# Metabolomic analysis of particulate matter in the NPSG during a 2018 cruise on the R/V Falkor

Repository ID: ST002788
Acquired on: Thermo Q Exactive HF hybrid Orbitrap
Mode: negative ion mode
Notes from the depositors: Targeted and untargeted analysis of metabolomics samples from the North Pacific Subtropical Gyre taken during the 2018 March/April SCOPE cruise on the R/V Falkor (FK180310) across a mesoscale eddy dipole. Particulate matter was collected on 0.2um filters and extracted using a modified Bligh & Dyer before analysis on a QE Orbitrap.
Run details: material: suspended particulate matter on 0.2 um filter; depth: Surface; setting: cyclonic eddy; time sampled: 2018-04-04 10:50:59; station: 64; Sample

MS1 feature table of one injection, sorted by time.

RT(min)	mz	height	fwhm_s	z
3.79	191.093	7.6e4	6	-
3.80	134.046	5.7e5	31	-
3.80	249.098	1.5e5	66	-
3.80	373.187	1.1e5	5	-
3.80	125.060	7.5e4	8	-
3.82	101.034	1.7e5	70	-
3.82	60.016	1.3e5	5	-
3.82	350.870	1.1e5	10	-
3.83	149.994	2.3e5	80	-
3.83	116.958	1.1e5	5	-
3.83	261.135	1.1e5	13	-
3.85	61.002	4.3e5	6	-
3.85	115.039	2.1e5	85	-
3.85	100.039	9.2e4	8	-
3.86	287.114	1.5e5	20	-
3.88	227.332	1.9e5	15	-
3.88	97.040	8.7e4	12	-
3.88	349.187	7.1e4	8	-
3.89	263.114	1.4e5	59	-
3.89	60.980	1.3e5	10	-
3.89	301.166	9.6e4	12	-
3.91	74.992	2.7e5	11	-
3.91	315.145	1.6e5	50	-
3.92	60.870	5.5e5	14	-
3.92	824.726	1.3e5	5	-
3.92	301.129	1.2e5	15	-
3.92	117.055	1.1e5	28	-
3.94	87.008	4.8e5	123	-
3.94	247.119	1.2e5	14	-
3.94	150.055	8.1e4	11	-
3.96	93.000	3.1e5	10	-
3.96	60.974	1.8e5	10	-
3.96	227.201	9.1e4	16	-
3.96	246.930	8.9e4	11	-
3.97	214.081	8.4e4	5	-
3.99	336.328	1.5e5	61	-
3.99	215.165	1.2e5	13	-
3.99	137.940	1.0e5	20	-
4.00	331.177	1.4e5	55	-
4.02	61.027	2.7e5	31	-
4.02	329.161	1.2e5	12	-
4.02	213.073	1.1e5	25	-
4.03	185.045	7.5e4	6	-
4.05	363.166	1.4e5	15	-
4.05	229.144	1.4e5	19	-
4.05	121.028	1.2e5	8	-
4.05	217.071	1.1e5	31	-
4.06	82.040	6.0e5	7	-
4.06	65.997	5.1e5	8	-
4.06	68.013	4.9e5	9	-
4.06	148.051	4.6e5	6	-
4.06	163.062	4.5e5	8	-
4.06	123.055	4.3e5	6	-
4.06	134.035	4.1e5	10	-
4.06	150.066	4.0e5	6	-
4.06	131.035	3.9e5	6	-
4.06	133.051	3.8e5	6	-
4.06	111.055	3.5e5	15	-
4.06	95.024	3.4e5	6	-
4.06	110.035	3.0e5	6	-
4.06	122.035	3.0e5	16	-
4.06	138.066	3.0e5	8	-
4.06	186.078	2.8e5	13	-
4.06	75.008	2.6e5	6	-
4.06	162.066	2.4e5	15	-
4.06	144.056	1.9e5	19	-
4.06	96.008	1.5e5	7	-
4.06	161.045	1.1e5	11	-
4.06	89.023	1.1e5	21	-
4.06	123.044	1.1e5	17	-
4.06	137.035	1.0e5	13	-
4.08	100.039	1.5e5	37	-
4.08	389.182	1.2e5	33	-
4.08	134.071	1.2e5	6	-
4.08	108.056	1.0e5	7	-
4.08	113.034	6.8e4	7	-
4.09	169.086	1.2e5	7	-
4.09	311.169	1.2e5	15	-
4.12	249.970	2.4e5	71	-
4.12	299.150	1.4e5	25	-
4.12	178.080	9.6e4	8	-
4.12	277.166	9.6e4	15	-
4.14	198.078	2.0e5	11	-
4.14	61.007	1.6e5	27	-
4.15	227.092	1.2e5	27	-
4.15	319.140	9.1e4	5	-
4.17	61.010	1.4e5	37	-
4.17	227.201	1.3e5	4	-
4.17	283.119	1.0e5	33	-
4.17	231.124	9.5e4	7	-
4.20	92.024	4.9e5	4	-
4.20	82.029	4.7e5	5	-
4.20	136.051	4.1e5	10	-
4.20	154.946	1.3e5	46	-
4.21	61.027	2.3e5	6	-
4.21	199.134	1.3e5	41	-
4.23	180.093	1.5e5	17	-
4.23	277.166	9.7e4	23	-
4.25	275.150	1.4e5	42	-
4.25	213.073	9.2e4	8	-
4.25	299.114	8.5e4	9	-
4.25	447.224	8.1e4	6	-
4.26	227.129	1.9e5	116	-
4.26	125.060	1.1e5	24	-
4.28	61.036	2.1e5	71	-
4.28	293.161	1.1e5	8	-
4.29	105.959	3.4e5	405	-
4.29	111.019	2.0e5	42	-
4.29	560.876	1.7e5	125	-
4.29	108.019	1.5e5	6	-
4.29	78.918	1.1e5	5	-
4.31	135.970	4.8e5	125	-
4.31	301.130	1.1e5	17	-
4.31	359.172	8.8e4	7	-
4.32	61.027	2.9e5	19	-
4.32	263.114	1.6e5	58	-
4.34	60.983	5.5e5	6	-
4.34	80.964	3.8e5	22	-
4.34	61.002	2.1e5	7	-
4.34	331.140	1.1e5	16	-
4.35	299.150	1.2e5	32	-
4.35	214.080	7.5e4	10	-
4.37	60.869	5.5e5	16	-
4.37	278.133	1.6e5	79	-
4.37	72.992	1.3e5	18	-
4.37	83.049	1.1e5	18	-
4.38	169.086	8.6e4	9	-
4.40	172.957	2.4e5	53	-
4.40	373.187	1.2e5	32	-
4.40	215.165	1.1e5	20	-
4.40	157.015	1.1e5	10	-
4.41	213.149	4.4e5	393	-
4.41	115.075	3.4e5	154	-
4.41	375.203	2.4e5	20	-
4.41	227.332	1.9e5	30	-
4.41	199.097	1.5e5	87	-
4.41	93.008	1.5e5	46	-
4.41	245.139	1.4e5	27	-
4.41	119.034	1.4e5	50	-
4.41	363.166	1.3e5	10	-
4.41	152.038	1.3e5	11	-
4.41	243.087	1.3e5	33	-
4.41	287.114	1.3e5	41	-
4.41	343.177	9.1e4	9	-
4.43	117.055	1.3e5	14	-
4.43	285.135	1.2e5	50	-
4.43	345.156	1.2e5	37	-
4.43	311.169	1.1e5	7	-
4.43	325.184	1.1e5	5	-
4.44	271.119	2.4e5	38	-
4.44	61.009	1.8e5	29	-
4.44	164.071	1.7e5	21	-
4.44	206.950	1.3e5	20	-
4.44	246.930	1.1e5	20	-
4.46	199.134	1.4e5	25	-
4.46	247.082	1.0e5	18	-
4.47	257.103	2.4e5	27	-
4.47	257.140	1.5e5	44	-
4.49	172.007	1.9e5	16	-
4.49	290.133	1.0e5	9	-
4.49	299.114	1.0e5	7	-
4.50	319.140	1.4e5	16	-
4.50	139.075	8.5e4	11	-
4.52	61.008	1.6e5	23	-
4.52	275.150	1.3e5	14	-
4.52	405.213	1.1e5	9	-
4.52	165.077	9.6e4	5	-
4.52	128.034	8.3e4	8	-
4.52	239.140	8.3e4	7	-
4.54	148.051	4.2e5	18	-
4.54	120.056	4.1e5	22	-
4.54	163.062	4.0e5	8	-
4.54	105.045	3.7e5	8	-
4.54	121.051	3.7e5	20	-
4.54	157.051	3.2e5	14	-
4.54	171.067	3.0e5	14	-
4.54	122.035	3.0e5	11	-
4.54	124.051	2.6e5	15	-
4.54	162.066	2.2e5	14	-
4.54	247.119	2.1e5	8	-
4.54	146.071	1.9e5	19	-
4.54	96.056	1.7e5	29	-
4.54	172.062	1.5e5	10	-
4.54	202.073	1.3e5	6	-
4.54	160.051	1.2e5	6	-
4.54	108.056	1.2e5	10	-
4.55	244.906	1.2e5	12	-
4.55	154.947	1.1e5	6	-
4.55	205.108	8.5e4	7	-
4.57	60.870	5.0e5	13	-
4.57	60.978	1.3e5	16	-
4.58	246.930	1.2e5	7	-
4.58	189.113	9.5e4	9	-
4.60	95.024	2.1e5	11	-
4.60	331.140	1.3e5	8	-
4.60	167.071	9.4e4	6	-
4.61	68.013	5.2e5	9	-
4.61	65.013	4.4e5	13	-
4.61	92.024	3.9e5	9	-
4.61	60.957	2.9e5	55	-
4.61	147.067	2.6e5	9	-
4.61	111.055	2.6e5	9	-
4.61	96.008	1.1e5	13	-
4.61	111.044	1.0e5	29	-
4.61	310.878	9.9e4	9	-
4.63	103.039	1.3e5	56	-
4.63	329.161	1.0e5	17	-
4.63	122.060	7.7e4	6	-
4.64	125.035	1.5e5	45	-
4.64	74.024	1.3e5	14	-
4.66	60.869	4.5e5	9	-
4.66	205.159	8.9e4	9	-
4.66	169.086	8.7e4	12	-
4.67	82.029	4.3e5	9	-
4.67	137.035	1.5e5	27	-
4.67	215.128	1.1e5	8	-
4.69	114.019	2.3e5	13	-
4.72	137.940	1.6e5	13	-
4.72	121.028	1.4e5	20	-
4.73	61.027	2.8e5	29	-
4.73	200.173	1.2e5	28	-
4.75	157.086	1.4e5	14	-
4.75	63.999	1.4e5	6	-
4.75	301.129	1.0e5	16	-
4.77	130.040	4.0e5	6	-
4.77	105.045	3.4e5	6	-
4.77	118.040	3.0e5	6	-
4.77	227.201	1.2e5	9	-
4.77	121.040	1.0e5	8	-
4.77	150.055	1.0e5	4	-
4.77	161.045	8.7e4	13	-
4.78	243.087	1.2e5	9	-
4.80	227.331	1.8e5	19	-
4.80	60.978	1.5e5	13	-
4.80	301.166	1.1e5	6	-
4.80	215.165	1.1e5	17	-
4.81	61.009	1.6e5	9	-
4.81	121.065	9.1e4	8	-
4.83	60.974	2.0e5	17	-
4.83	61.010	1.5e5	7	-
4.83	125.060	8.7e4	8	-
4.83	143.034	7.0e4	7	-
4.86	60.957	2.7e5	40	-
4.87	128.034	1.1e5	23	-
4.89	205.159	9.0e4	5	-
4.91	61.017	2.8e5	31	-
4.92	257.140	1.3e5	7	-
4.92	246.930	1.3e5	42	-
4.92	227.201	1.2e5	22	-
4.94	405.213	1.3e5	15	-
4.94	151.039	8.6e4	13	-
4.95	96.987	1.3e5	41	-
4.95	329.161	1.3e5	66	-
4.95	345.156	1.0e5	8	-
4.95	145.086	8.8e4	17	-
4.97	206.949	1.7e5	7	-
4.97	124.998	1.4e5	39	-
4.97	285.135	1.2e5	13	-
4.98	60.975	1.7e5	10	-
4.98	61.010	1.4e5	6	-
5.00	60.869	4.7e5	12	-
5.00	200.173	1.6e5	14	-
5.00	137.940	1.3e5	48	-
5.01	244.906	1.4e5	31	-
5.03	612.797	1.4e5	41	-
5.06	227.328	1.7e5	14	-
5.06	247.119	1.3e5	7	-
5.06	111.044	1.2e5	25	-
5.06	546.825	1.2e5	26	-
5.06	189.113	1.0e5	9	-
5.07	60.869	5.5e5	5	-
5.07	290.133	1.1e5	16	-
5.07	319.141	8.8e4	6	-
5.07	138.940	7.5e4	7	-
5.09	146.071	1.5e5	19	-
5.09	261.098	9.4e4	12	-
5.10	150.055	9.3e4	5	-
5.10	239.140	8.0e4	11	-
5.12	363.167	1.2e5	16	-
5.12	165.019	1.1e5	5	-
5.12	157.015	8.7e4	7	-
5.14	61.027	3.0e5	24	-
5.14	359.171	9.4e4	9	-
5.14	96.984	7.9e4	4	-
5.14	249.098	7.8e4	9	-
5.15	68.013	4.4e5	6	-
5.15	92.024	4.4e5	4	-
5.15	82.029	3.4e5	8	-
5.15	136.051	3.4e5	7	-
5.15	147.067	2.4e5	7	-
5.15	299.150	1.5e5	49	-
5.17	60.869	4.6e5	11	-
5.17	101.023	2.2e5	48	-
5.17	124.998	9.7e4	11	-
5.17	365.182	8.1e4	8	-
5.18	130.086	1.7e5	15	-
5.20	101.034	1.5e5	52	-
5.20	121.028	1.4e5	9	-
5.20	261.134	1.1e5	10	-
5.20	389.183	1.0e5	7	-
5.20	151.039	8.1e4	5	-
5.21	287.114	1.4e5	32	-
5.21	78.918	1.1e5	7	-
5.21	213.073	1.1e5	12	-
5.23	331.140	1.2e5	12	-
5.24	200.173	1.2e5	6	-
5.26	205.159	1.5e5	15	-
5.26	157.015	1.1e5	14	-
5.26	150.055	7.9e4	6	-
5.27	237.124	3.0e5	144	-
5.27	129.091	2.3e5	14	-
5.27	71.013	1.0e5	12	-
5.32	92.024	5.1e5	10	-
5.32	134.071	1.2e5	7	-
5.32	121.065	8.5e4	9	-
5.33	331.176	1.5e5	10	-
5.33	311.169	1.1e5	35	-
5.33	357.192	8.1e4	5	-
5.35	96.976	2.9e5	136	-
5.35	61.036	2.1e5	38	-
5.35	227.328	1.7e5	29	-
5.35	61.011	1.2e5	15	-
5.36	61.002	4.3e5	7	-
5.36	135.970	4.1e5	121	-
5.36	96.008	9.8e4	7	-
5.38	127.039	3.5e5	221	-
5.38	123.044	1.2e5	15	-
5.38	124.998	1.1e5	17	-
5.38	227.201	1.1e5	20	-
5.38	167.071	9.0e4	11	-
5.38	389.218	7.2e4	12	-
5.39	345.156	9.8e4	5	-
5.39	169.098	6.7e4	8	-
5.41	186.078	2.6e5	10	-
5.41	95.024	2.2e5	17	-
5.41	405.213	1.4e5	77	-
5.41	325.184	1.2e5	42	-
5.41	331.140	1.1e5	7	-
5.41	185.118	7.8e4	8	-
5.42	60.869	6.2e5	12	-
5.42	82.040	4.5e5	10	-
5.42	82.029	4.1e5	5	-
5.42	129.018	3.3e5	53	-
5.42	136.051	2.8e5	5	-
5.42	147.066	1.8e5	10	-
5.42	249.098	9.0e4	11	-
5.44	285.135	1.6e5	24	-
5.44	84.008	1.4e5	105	-
5.44	283.119	1.2e5	16	-
5.44	165.018	1.0e5	12	-
5.44	193.072	9.0e4	7	-
5.45	273.135	4.0e5	299	-
5.45	200.173	1.2e5	31	-
5.47	367.882	1.4e5	12	-
5.47	157.086	1.3e5	27	-
5.47	229.072	7.2e4	6	-
5.48	95.979	4.0e5	309	-
5.48	139.075	1.2e5	14	-
5.48	199.134	1.2e5	35	-
5.48	124.000	1.1e5	13	-
5.48	290.133	1.1e5	49	-
5.48	194.905	9.4e4	6	-
5.48	115.033	8.5e4	15	-
5.50	85.028	2.7e5	278	-
5.50	227.092	1.4e5	11	-
5.50	153.091	1.0e5	11	-
5.51	82.029	6.7e5	4	-
5.51	145.051	6.6e5	14	-
5.51	68.013	6.5e5	5	-
5.51	65.013	6.5e5	5	-
5.51	82.040	6.0e5	5	-
5.51	92.024	5.5e5	6	-
5.51	134.035	5.2e5	6	-
5.51	81.045	5.0e5	4	-
5.51	65.997	4.9e5	5	-
5.51	136.051	4.8e5	5	-
5.51	120.056	4.4e5	9	-
5.51	86.024	4.3e5	16	-
5.51	150.066	4.1e5	6	-
5.51	111.055	4.0e5	4	-
5.51	148.051	4.0e5	6	-
5.51	105.045	4.0e5	21	-
5.51	123.055	3.9e5	10	-
5.51	121.051	3.6e5	9	-
5.51	138.066	3.2e5	5	-
5.51	130.040	3.2e5	12	-
5.51	171.067	3.1e5	22	-
5.51	118.040	3.0e5	7	-
5.51	107.024	3.0e5	6	-
5.51	131.035	3.0e5	5	-
5.51	124.051	2.6e5	9	-
5.51	110.035	2.3e5	7	-
5.51	186.078	2.2e5	13	-
5.51	173.082	2.2e5	7	-
5.51	99.019	2.1e5	8	-
5.51	114.019	2.0e5	21	-
5.51	162.066	2.0e5	9	-
5.51	111.019	1.8e5	12	-
5.51	147.066	1.8e5	5	-
5.51	122.035	1.8e5	32	-
